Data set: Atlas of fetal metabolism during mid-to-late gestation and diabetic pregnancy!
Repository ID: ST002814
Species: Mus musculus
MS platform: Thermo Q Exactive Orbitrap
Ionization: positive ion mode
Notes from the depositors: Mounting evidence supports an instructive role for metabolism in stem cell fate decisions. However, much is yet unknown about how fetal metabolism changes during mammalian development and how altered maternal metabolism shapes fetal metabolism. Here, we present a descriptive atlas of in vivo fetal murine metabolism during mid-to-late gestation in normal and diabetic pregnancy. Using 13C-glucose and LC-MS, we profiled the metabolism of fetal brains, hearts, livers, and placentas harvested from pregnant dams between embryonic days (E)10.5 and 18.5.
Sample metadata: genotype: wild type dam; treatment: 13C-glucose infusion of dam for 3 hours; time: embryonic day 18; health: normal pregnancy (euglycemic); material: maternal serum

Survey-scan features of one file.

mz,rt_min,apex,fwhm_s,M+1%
302.9158,12.98,1.0e4,63,-
295.9720,12.98,9.4e3,95,-
274.2728,12.98,5.6e3,35,-
189.1634,13.04,4.9e4,21,-
189.1271,13.04,3.0e4,18,-
176.9610,13.04,1.5e4,161,-
300.9275,13.04,8.7e3,53,-
147.1319,13.04,8.1e3,46,-
184.9656,13.04,7.3e3,42,-
320.9262,13.04,7.0e3,56,-
112.0757,13.04,6.0e3,91,-
211.1160,13.09,7.8e4,21,12
190.1312,13.09,6.7e4,21,-
144.1127,13.09,2.9e4,21,-
233.0977,13.09,1.9e4,24,-
400.2216,13.09,1.6e4,21,-
233.1235,13.09,1.1e4,14,-
212.0782,13.09,1.1e4,172,-
309.0925,13.09,1.1e4,21,-
172.1074,13.09,7.4e3,14,-
416.0262,13.09,6.0e3,109,-
315.0785,13.15,3.8e5,70,10
293.0967,13.15,1.2e5,14,12
391.9590,13.15,2.7e4,98,-
168.1225,13.15,1.5e4,251,-
395.9180,13.15,7.1e3,102,-
118.0724,13.15,5.6e3,39,-
212.1290,13.21,3.5e4,31,-
396.9145,13.21,2.8e4,144,22
313.9820,13.21,2.7e4,115,-
244.9319,13.21,1.7e4,135,-
171.1374,13.21,1.5e4,119,-
115.0865,13.21,8.0e3,176,-
262.9427,13.21,6.9e3,73,-
344.8908,13.21,5.4e3,35,-
193.9877,13.21,5.2e3,130,-
322.9089,13.27,2.6e4,140,-
318.9375,13.27,2.0e4,140,-
210.0603,13.27,1.9e4,187,-
236.9974,13.27,1.7e4,230,-
177.0541,13.27,6.6e3,204,-
212.0674,13.27,6.1e3,17,-
147.1012,13.27,5.9e3,84,-
390.9623,13.27,5.7e3,39,-
177.0855,13.27,5.2e3,53,-
216.0188,13.33,2.5e4,119,-
402.8736,13.33,9.0e3,105,-
399.8895,13.33,6.9e3,127,-
158.9215,13.38,1.2e4,194,-
217.0224,13.44,1.3e4,123,-
212.0725,13.44,9.7e3,101,-
161.1280,13.44,9.0e3,140,-
246.9212,13.44,8.0e3,112,-
357.9717,13.44,6.7e3,42,-
138.0546,13.44,4.5e3,14,-
400.8861,13.50,2.4e4,179,-
171.1723,13.50,6.8e3,46,-
262.9060,13.50,6.2e3,169,-
274.1751,13.50,5.9e3,14,-
218.0255,13.50,5.1e3,42,-
198.9428,13.56,1.4e4,165,-
312.9856,13.56,8.4e3,84,-
135.0802,13.56,5.5e3,85,-
215.0155,13.68,1.0e5,126,-
332.0528,13.68,9.6e3,168,-
434.0370,13.68,8.5e3,112,-
321.9125,13.68,7.3e3,144,-
117.1022,13.68,6.4e3,179,-
309.1644,13.68,6.3e3,42,-
278.9021,13.68,5.1e3,35,-
180.0860,13.74,2.5e4,216,-
262.1427,13.74,8.1e3,204,-
145.0967,13.74,6.7e3,210,-
129.0656,13.74,6.4e3,186,-
113.0710,13.74,5.3e3,25,-
214.0900,13.80,2.4e5,270,-
262.8872,13.80,1.3e5,18,-
274.9583,13.80,1.1e5,21,-
279.9137,13.80,7.3e4,21,-
212.0137,13.80,4.3e4,35,-
212.0627,13.80,4.0e4,56,-
315.1571,13.80,2.8e4,154,-
306.8509,13.80,2.1e4,21,-
136.0424,13.80,1.9e4,154,-
300.8429,13.80,1.3e4,21,-
230.9895,13.80,1.2e4,88,-
469.0190,13.80,1.2e4,18,-
278.8610,13.80,1.2e4,18,-
473.9741,13.80,1.1e4,14,-
342.2007,13.80,8.7e3,130,-
257.1678,13.80,8.6e3,211,-
202.1433,13.80,8.1e3,210,-
104.0428,13.80,7.9e3,169,-
171.0535,13.80,6.4e3,67,-
120.1018,13.80,6.3e3,81,-
257.9318,13.86,3.9e5,21,-
284.8690,13.86,7.3e4,21,-
434.8903,13.86,6.1e4,18,-
76.0398,13.86,5.8e4,172,-
212.1771,13.86,4.0e4,137,-
417.8637,13.86,2.6e4,18,-
439.8458,13.86,2.2e4,14,-
325.8954,13.86,1.9e4,18,-
86.0604,13.86,1.8e4,264,-
176.0915,13.86,1.5e4,241,-
148.0600,13.86,1.1e4,231,-
444.8007,13.86,1.0e4,14,-
495.8467,13.86,8.3e3,18,-
490.8915,13.86,7.8e3,14,-
134.0445,13.86,7.2e3,194,-
342.1685,13.86,6.6e3,207,-
104.0991,13.86,6.2e3,39,-
198.1231,13.86,6.0e3,53,-
251.0688,13.86,5.2e3,60,-
136.1046,13.86,5.2e3,95,-
164.1358,13.86,5.2e3,60,-
264.1583,13.86,5.1e3,74,-
212.1267,13.91,3.9e4,46,-
212.1109,13.91,8.1e3,197,-
221.0734,13.91,4.7e3,39,-
212.0807,13.97,1.3e4,186,-
142.0859,13.97,1.3e4,260,-
294.1002,13.97,8.6e3,21,-
186.1063,13.97,7.0e3,158,-
332.1840,13.97,6.9e3,207,-
165.1131,13.97,6.8e3,186,-
151.0862,13.97,5.2e3,53,-
337.8977,14.03,2.4e5,18,-
354.9242,14.03,1.8e5,18,-
359.8795,14.03,7.7e4,18,-
342.8531,14.03,7.5e4,18,-
364.8350,14.03,6.3e4,21,-
386.8167,14.03,2.0e4,18,-
380.8089,14.03,9.1e3,14,-
365.2053,14.03,7.8e3,204,-
166.0970,14.03,7.3e3,49,-
474.8697,14.03,6.7e3,14,-
174.1484,14.03,5.3e3,56,-
271.2257,14.03,4.3e3,28,-
212.0534,14.09,1.2e4,42,-
212.1372,14.09,1.2e4,116,-
289.0474,14.09,9.7e3,21,-
173.1165,14.09,9.6e3,214,-
194.1381,14.09,7.9e3,210,-
146.1171,14.09,7.1e3,207,-
118.0514,14.09,6.5e3,162,-
150.0757,14.09,6.3e3,187,-
127.0752,14.09,6.0e3,63,-
95.0606,14.09,5.8e3,60,-
229.1537,14.09,5.8e3,187,-
149.0594,14.09,5.6e3,99,-
150.0262,14.09,5.5e3,92,-
118.0724,14.09,5.1e3,25,-
415.2095,14.09,5.1e3,21,-
154.0858,14.09,4.7e3,63,-
125.0959,14.09,4.7e3,28,-
170.1171,14.15,1.3e4,251,-
139.0498,14.15,8.1e3,207,-
117.1386,14.15,5.7e3,173,-
91.0539,14.15,5.1e3,81,-
226.0968,14.15,4.9e3,70,-
201.1117,14.21,7.1e3,207,-
199.9969,14.21,6.3e3,141,-
242.1570,14.21,5.5e3,131,-
117.0910,14.21,4.8e3,88,-
382.1989,14.26,6.9e3,88,-
185.1532,14.32,6.9e3,183,-
262.1232,14.32,5.6e3,63,-
104.0823,14.32,5.5e3,28,-
216.1225,14.32,5.2e3,141,-
347.9647,14.32,4.8e3,35,-
212.0861,14.39,3.7e4,204,-
257.1518,14.39,1.8e4,70,-
244.1169,14.39,7.2e3,190,-
187.0959,14.39,6.7e3,145,-
89.0712,14.39,6.3e3,193,-
274.2728,14.39,6.3e3,74,-
177.1480,14.39,6.1e3,207,-
201.1229,14.39,6.1e3,176,-
240.1699,14.39,5.3e3,28,-
278.2105,14.44,5.9e3,78,-
186.1232,14.44,4.8e3,84,-
239.1482,14.50,5.5e3,28,-
81.0174,14.50,4.9e3,35,-
212.0614,14.56,4.0e4,46,-
105.0741,14.56,2.2e4,209,-
173.1280,14.56,7.5e3,214,-
104.0593,14.56,6.2e3,39,-
171.1201,14.56,5.2e3,67,-
181.1217,14.56,5.0e3,124,-
354.0345,14.62,1.1e4,197,-
274.1751,14.62,7.0e3,74,-
172.1690,14.62,5.7e3,81,-
206.1018,14.62,4.6e3,42,-
220.9245,14.68,2.9e4,197,-
117.0698,14.68,9.8e3,214,-
196.0799,14.68,9.3e3,204,-
195.0646,14.68,6.5e3,201,-
224.1275,14.68,6.2e3,204,-
278.9020,14.68,6.1e3,95,-
